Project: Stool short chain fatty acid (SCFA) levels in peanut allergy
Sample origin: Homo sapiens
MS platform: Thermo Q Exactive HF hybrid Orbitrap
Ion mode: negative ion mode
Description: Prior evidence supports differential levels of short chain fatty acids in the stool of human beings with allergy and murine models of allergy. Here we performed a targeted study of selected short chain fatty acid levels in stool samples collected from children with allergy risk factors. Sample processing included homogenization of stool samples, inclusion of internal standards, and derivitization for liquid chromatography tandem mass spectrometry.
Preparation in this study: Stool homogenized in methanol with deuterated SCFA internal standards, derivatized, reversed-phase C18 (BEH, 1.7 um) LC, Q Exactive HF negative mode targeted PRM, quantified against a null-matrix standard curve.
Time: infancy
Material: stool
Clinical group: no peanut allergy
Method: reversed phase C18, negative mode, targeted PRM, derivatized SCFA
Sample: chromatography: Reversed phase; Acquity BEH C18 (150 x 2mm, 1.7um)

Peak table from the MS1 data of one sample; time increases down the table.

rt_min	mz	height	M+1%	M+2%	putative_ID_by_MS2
5.93	152.046	3.6e5	-	-
5.93	178.061	3.6e5	9	7
5.93	161.046	2.9e5	9	-
5.93	173.046	2.0e5	-	-
5.93	151.050	1.7e5	-	-
5.93	232.084	1.6e5	-	-
5.93	182.056	1.5e5	-	-
5.93	196.072	1.1e5	-	-
5.93	180.077	1.1e5	-	-
5.93	241.084	9.2e4	-	-
5.93	230.068	8.7e4	-	-
5.93	158.035	8.4e4	-	-
5.93	259.095	8.1e4	-	-
5.93	190.062	8.0e4	-	-
5.93	173.083	7.6e4	-	-
5.93	185.046	7.3e4	-	-
5.93	271.095	6.7e4	-	-
5.93	262.095	6.3e4	-	-
5.93	278.090	5.6e4	-	-
5.93	192.088	5.6e4	-	-
5.93	215.057	5.4e4	-	-
5.93	247.095	5.2e4	-	-
5.93	274.095	5.1e4	-	-
5.93	289.106	5.0e4	-	-
5.93	215.068	4.8e4	-	-
5.93	245.079	4.7e4	-	-
5.93	188.046	4.7e4	-	-
5.93	247.084	4.7e4	-	-
5.94	195.054	1.2e5	14	-
5.94	360.132	7.6e4	-	-
5.95	197.026	9.9e4	-	-
5.96	194.008	9.3e4	-	-
5.99	194.105	5.1e4	-	-
6.15	361.135	6.8e4	-	-
6.17	360.132	4.2e5	-	-
6.20	368.074	1.2e5	18	-
6.24	233.954	6.2e4	-	-
6.28	353.147	6.6e4	16	-
6.45	314.092	2.0e5	15	33
6.45	346.102	8.3e4	14	-
6.45	341.110	7.2e4	-	-
6.45	278.115	3.1e6	14	1
6.45	257.068	7.7e4	-	-
6.95	187.097	1.0e5	12	-
6.99	252.063	1.8e5	12	-
7.01	196.971	1.7e5	-	-
7.02	157.051	2.7e5	-	-
7.02	221.068	8.0e4	-	-
7.02	210.078	5.7e4	-	-
7.02	206.057	5.4e4	-	-
7.05	281.092	1.1e5	-	-
7.05	205.936	7.1e4	-	-
7.06	214.101	2.8e5	14	-
7.06	215.108	1.7e5	-	-
7.06	426.015	5.2e4	-	-
7.07	197.109	2.6e5	-	-
7.07	199.124	6.2e4	-	-
7.07	309.995	4.9e4	-	-
7.07	213.104	2.6e7	10	-
7.07	249.081	1.4e6	10	33
7.07	212.098	7.2e5	-	-
7.07	276.100	1.3e5	-	-
7.08	358.027	6.9e4	-	-
7.08	427.216	4.9e4	-	-
7.08	178.977	4.9e4	-	-
7.08	236.929	4.8e4	-	-
7.09	192.077	1.2e5	-	-
7.10	246.046	1.0e5	-	-
7.10	208.072	6.0e6	-	-
7.10	244.049	2.7e5	-	-
7.12	209.076	5.8e5	-	-
7.13	208.020	4.9e4	-	-
7.56	272.035	1.3e5	9	-
7.58	240.089	7.8e4	-	-
7.92	220.073	6.5e4	-	-
7.92	265.926	7.3e4	-	-
8.00	252.099	1.2e5	-	-
8.13	209.068	1.4e5	-	-
8.17	205.839	1.8e5	-	-
8.17	207.836	1.7e5	-	-
8.17	209.833	6.7e4	-	-
8.18	157.051	4.7e5	-	-
8.18	186.078	3.2e5	-	-
8.18	153.066	6.0e4	-	-
8.18	204.077	5.7e4	-	-
8.19	224.099	8.4e4	-	-
8.20	288.103	2.2e5	-	-
8.20	207.836	1.4e5	-	-
8.21	327.033	7.2e4	-	-
8.21	210.115	7.1e4	-	-
8.22	224.101	1.4e5	-	-
8.22	451.222	1.2e5	29	-
8.22	211.128	1.1e5	-	-
8.22	438.018	5.4e4	-	-
8.22	225.107	4.7e7	11	-
8.22	226.104	4.4e5	9	7
8.22	323.084	7.3e4	-	-
8.23	175.062	7.1e5	-	-
8.23	258.100	1.3e5	-	-
8.23	260.115	8.1e4	-	-
8.23	174.041	8.1e4	-	-
8.23	182.047	7.0e4	-	-
8.23	276.110	6.9e4	-	-
8.23	247.084	6.4e4	-	-
8.23	187.073	6.3e4	-	-
8.23	202.062	5.6e4	-	-
8.23	227.114	1.9e5	18	-
8.23	224.101	1.5e5	-	-
8.25	225.049	2.0e5	-	-
8.26	205.937	8.4e4	-	-
8.26	238.932	4.7e4	-	-
8.29	229.132	7.9e4	-	-
8.30	254.061	3.0e5	-	-
8.30	174.041	6.8e4	-	-
8.31	159.067	4.8e5	-	-
8.31	205.073	3.3e5	-	-
8.31	173.046	2.9e5	-	-
8.31	201.078	2.5e5	9	-
8.31	232.084	2.3e5	-	-
8.31	228.089	2.3e5	-	-
8.31	225.168	2.1e5	-	-
8.31	218.068	2.0e5	-	-
8.31	203.057	1.9e5	-	-
8.31	217.073	1.8e5	-	-
8.31	176.046	1.8e5	-	-
8.31	255.100	1.6e5	-	-
8.31	180.077	1.6e5	-	-
8.31	219.089	1.6e5	-	-
8.31	190.062	1.5e5	-	-
8.31	209.068	1.5e5	-	-
8.31	223.084	1.5e5	-	-
8.31	177.041	1.3e5	-	-
8.31	271.095	1.3e5	-	-
8.31	240.089	1.2e5	-	-
8.31	165.041	1.2e5	-	-
8.31	253.084	1.2e5	-	-
8.31	192.077	1.1e5	-	-
8.31	155.035	1.1e5	-	-
8.31	242.105	1.0e5	-	-
8.31	218.104	1.0e5	-	-
8.31	262.095	1.0e5	-	-
8.31	200.067	9.8e4	-	-
8.31	285.111	9.7e4	-	-
8.31	231.089	9.6e4	-	-
8.31	170.047	9.6e4	-	-
8.31	168.041	9.3e4	-	-
8.31	211.083	9.1e4	-	-
8.31	239.105	9.0e4	-	-
8.31	192.089	8.8e4	-	-
8.31	248.079	8.8e4	-	-
8.31	237.099	8.1e4	-	-
8.31	180.041	8.0e4	-	-
8.31	223.074	7.9e4	-	-
8.31	245.079	7.9e4	-	-
8.31	208.084	7.9e4	-	-
8.31	261.111	7.8e4	-	-
8.31	267.100	7.7e4	-	-
8.31	247.084	7.3e4	-	-
8.31	257.079	7.2e4	-	-
8.31	274.095	6.9e4	-	-
8.31	194.068	6.8e4	-	-
8.31	242.068	6.8e4	-	-
8.31	281.116	6.8e4	-	-
8.31	229.073	6.8e4	-	-
8.31	176.065	6.5e4	-	-
8.31	296.127	6.3e4	-	-
8.31	227.105	6.2e4	-	-
8.31	275.090	5.8e4	-	-
8.31	224.094	5.6e4	-	-
8.31	183.052	5.6e4	-	-
8.31	222.099	5.6e4	-	-
8.31	233.104	5.1e4	-	-
8.31	192.041	4.9e4	-	-
8.31	299.126	4.7e4	-	-
8.31	243.100	1.5e5	-	-
8.31	210.078	1.5e5	-	-
8.31	170.056	1.5e5	-	-
8.31	162.030	1.2e5	-	-
8.31	199.073	1.1e5	-	-
8.31	298.106	7.9e4	-	-
8.31	249.099	7.6e4	-	-
8.31	301.106	7.3e4	-	-
8.31	277.106	7.1e4	-	-
8.31	300.122	6.8e4	-	-
8.31	264.110	6.7e4	-	-
8.31	207.052	6.7e4	-	-
8.31	255.064	6.1e4	-	-
8.31	212.067	6.0e4	-	-
8.31	222.079	5.5e4	-	-
8.32	204.089	2.2e5	-	-
8.32	226.073	1.3e5	-	-
8.32	256.084	9.0e4	-	-
8.32	212.058	8.4e4	-	-
8.32	187.073	5.4e4	-	-
8.32	272.116	5.1e4	-	-
8.33	182.056	1.7e5	-	-
8.33	236.079	1.1e5	-	-
8.33	176.082	9.6e4	-	-
8.33	253.121	4.8e4	-	-
8.33	225.046	3.3e5	13	-
8.33	271.113	8.6e4	-	-
8.34	224.099	1.2e5	-	-
8.34	309.140	5.8e4	-	-
8.34	209.112	4.5e5	-	-
8.34	225.166	3.3e5	10	-
8.34	288.103	2.4e5	-	-
8.34	227.111	2.4e5	14	-
8.34	293.095	1.9e5	-	-
8.34	451.222	1.4e5	-	-
8.34	224.101	1.1e5	-	-
8.34	323.075	6.0e4	-	-
8.34	487.199	5.6e4	-	-
8.34	325.032	4.7e4	-	-
8.35	222.088	5.0e6	10	-	C10H12N3O3-
8.35	261.084	2.5e6	10	32
8.35	258.065	2.7e5	12	33
8.35	203.939	2.3e5	-	-
8.35	205.839	1.3e5	-	-
8.35	370.030	9.4e4	-	-
8.35	321.998	9.1e4	-	-
8.35	221.801	8.2e4	-	-
8.35	180.923	7.4e4	-	-
8.35	339.088	5.7e4	-	-
8.35	323.996	5.6e4	-	-
8.35	339.100	4.9e4	-	-
8.35	206.093	6.0e4	-	-
8.36	187.073	5.3e4	-	-
8.40	187.073	5.0e4	-	-
8.42	254.069	4.5e4	-	-
8.43	187.073	6.8e4	-	-
8.62	300.099	5.8e4	-	-
8.64	187.073	6.4e4	-	-
8.66	205.937	4.8e4	-	-
8.70	187.073	5.6e4	-	-
8.72	187.073	6.8e4	-	-
8.75	187.073	6.4e4	-	-
8.81	187.073	6.8e4	-	-
8.81	373.090	1.1e5	-	-
8.85	187.073	7.2e4	-	-
8.89	174.030	6.1e4	-	-
8.92	187.073	7.3e4	-	-
9.00	165.978	6.9e4	-	-
9.01	187.073	8.1e4	-	-
9.06	187.073	8.0e4	-	-
9.06	174.030	5.5e4	-	-
9.09	187.073	8.2e4	-	-
9.11	382.090	6.1e5	16	-
9.11	215.129	1.6e5	-	-
9.13	266.115	1.6e5	-	-
9.15	187.073	8.9e4	-	-
9.18	187.073	7.4e4	-	-
9.18	265.148	6.7e4	-	-
9.23	187.073	1.1e5	-	-
9.23	268.106	5.6e4	-	-
9.23	199.082	5.2e4	-	-
9.23	333.132	5.1e4	-	-
9.23	198.052	4.9e4	-	-
9.23	269.090	4.9e4	-	-
9.23	255.110	4.7e4	-	-
9.27	317.137	5.6e4	-	-
9.27	365.148	5.5e4	-	-
9.27	209.058	5.4e4	-	-
9.27	306.121	5.2e4	-	-
9.27	251.115	4.7e4	-	-
9.27	305.137	4.6e4	-	-
9.27	239.105	1.6e5	-	-
9.27	189.041	1.4e5	-	-
9.27	187.073	1.2e5	-	-
9.27	229.050	6.5e4	-	-
9.27	283.131	5.7e4	-	-
9.27	174.030	5.4e4	-	-
9.27	369.143	5.1e4	-	-
9.27	233.115	5.0e4	-	-
9.27	282.100	5.0e4	-	-
9.27	265.106	4.8e4	-	-
9.27	327.121	4.8e4	-	-
9.27	295.131	4.7e4	-	-
9.27	233.087	4.7e4	-	-
9.27	159.040	4.7e4	-	-
9.27	245.068	4.7e4	-	-
9.28	259.084	5.7e4	-	-
9.28	304.117	5.5e4	-	-
9.28	290.116	5.3e4	-	-
9.28	237.063	5.1e4	-	-
9.28	246.063	4.8e4	-	-
9.29	167.065	4.8e4	-	-
9.33	187.073	1.0e5	-	-
9.33	174.030	5.5e4	-	-
9.33	236.104	1.1e6	11	-
9.34	183.004	4.6e4	-	-
9.36	185.058	5.9e4	-	-
9.36	245.089	5.0e4	-	-
9.38	198.052	4.7e4	-	-
9.39	281.137	1.1e6	12	33
9.39	308.157	7.7e4	-	-
9.39	231.181	7.5e4	-	-
9.39	161.011	4.7e4	-	-
9.39	229.165	3.4e5	17	-
9.40	245.160	3.6e7	11	1
9.40	246.158	3.6e5	12	-
9.40	242.176	2.1e5	14	-
9.40	313.148	1.6e5	-	-
9.40	280.131	1.5e5	-	-
9.40	491.329	1.2e5	-	-
9.40	390.084	6.3e4	-	-
9.40	291.166	1.1e5	-	-
9.40	329.193	9.4e4	-	-
9.40	343.128	6.5e4	-	-
9.41	187.073	1.1e5	-	-
9.41	276.100	6.2e4	-	-
9.41	180.060	6.1e4	-	-
9.41	260.090	5.5e4	-	-
9.42	244.154	4.5e6	-	-
9.42	238.110	5.7e4	-	-
9.42	348.133	5.6e4	-	-
9.42	337.154	5.2e4	-	-
9.42	254.090	5.0e4	-	-
9.42	231.063	5.0e4	-	-
9.42	277.095	4.6e4	-	-
9.43	243.148	5.7e5	-	-
9.43	245.230	2.0e5	-	-
9.43	242.142	8.3e4	-	-
9.43	228.159	5.4e4	-	-
9.44	215.076	5.4e4	-	-
9.44	262.085	5.2e4	-	-
9.44	349.153	4.6e4	-	-
9.45	205.937	5.4e4	-	-
9.46	174.050	5.1e4	-	-
9.46	259.131	4.7e4	-	-
9.47	236.104	1.1e6	-	-	C11H14N3O3-
9.48	354.132	4.7e4	-	-
9.49	237.107	1.4e5	-	-
9.49	187.073	1.0e5	-	-
9.50	378.144	4.8e4	-	-
9.52	277.009	6.3e4	-	-
9.53	266.080	5.4e4	-	-
9.53	296.090	5.6e4	-	-
9.53	333.132	5.3e4	-	-
9.53	150.030	4.9e4	-	-
9.53	302.137	4.9e4	-	-
9.53	357.143	4.9e4	-	-
9.53	254.069	4.7e4	-	-
9.53	165.030	4.6e4	-	-
9.54	252.074	4.7e4	-	-
9.55	187.073	1.2e5	-	-
9.55	304.117	5.9e4	-	-
9.55	170.035	5.2e4	-	-
9.55	229.120	5.0e4	-	-
9.55	344.148	4.8e4	-	-
9.55	154.025	4.7e4	-	-
9.55	318.121	4.6e4	-	-
9.55	210.052	4.5e4	-	-
9.56	331.080	1.0e5	-	-
9.57	347.138	4.8e4	-	-
9.58	174.030	5.5e4	-	-
9.60	341.148	5.2e4	-	-
9.63	174.030	5.6e4	-	-
9.63	246.063	5.4e4	-	-
9.63	344.148	4.7e4	-	-
9.63	281.127	4.6e4	-	-
9.64	296.100	4.8e4	-	-
9.65	384.046	5.1e4	-	-
9.65	264.074	4.7e4	-	-
9.66	223.128	3.6e5	-	-
9.66	285.128	1.2e5	-	-
9.66	302.119	9.0e4	-	-
9.66	341.048	4.9e4	-	-
9.66	239.123	4.0e7	12	1
9.66	275.100	1.2e6	12	35
9.66	240.120	4.2e5	-	-
9.66	307.111	1.9e5	-	-
9.66	238.116	1.3e5	-	-
9.66	479.254	1.3e5	-	-
9.66	225.143	8.0e4	-	-
9.66	234.052	5.6e4	-	-
9.67	323.155	1.0e5	-	-
9.67	318.132	6.3e4	-	-
9.67	233.087	5.8e4	-	-
9.67	295.131	5.7e4	-	-
9.67	260.090	5.2e4	-	-
9.67	363.133	5.1e4	-	-
9.67	156.077	5.1e4	-	-
9.67	311.101	4.9e4	-	-
9.67	337.100	4.8e4	-	-
9.67	313.142	4.8e4	-	-
9.68	199.082	5.7e4	-	-
9.68	349.117	4.8e4	-	-
9.69	305.137	4.8e4	-	-
9.70	236.104	5.8e5	12	-
9.70	187.073	1.2e5	-	-
9.71	211.039	5.4e4	-	-
9.71	259.131	4.7e4	-	-
9.72	362.149	5.0e4	-	-
9.73	350.149	4.9e4	-	-
9.73	168.056	4.6e4	-	-
9.73	269.090	4.8e4	-	-
9.74	348.133	5.2e4	-	-
9.74	153.049	4.6e4	-	-
9.76	187.073	1.4e5	-	-
9.76	254.090	6.4e4	-	-
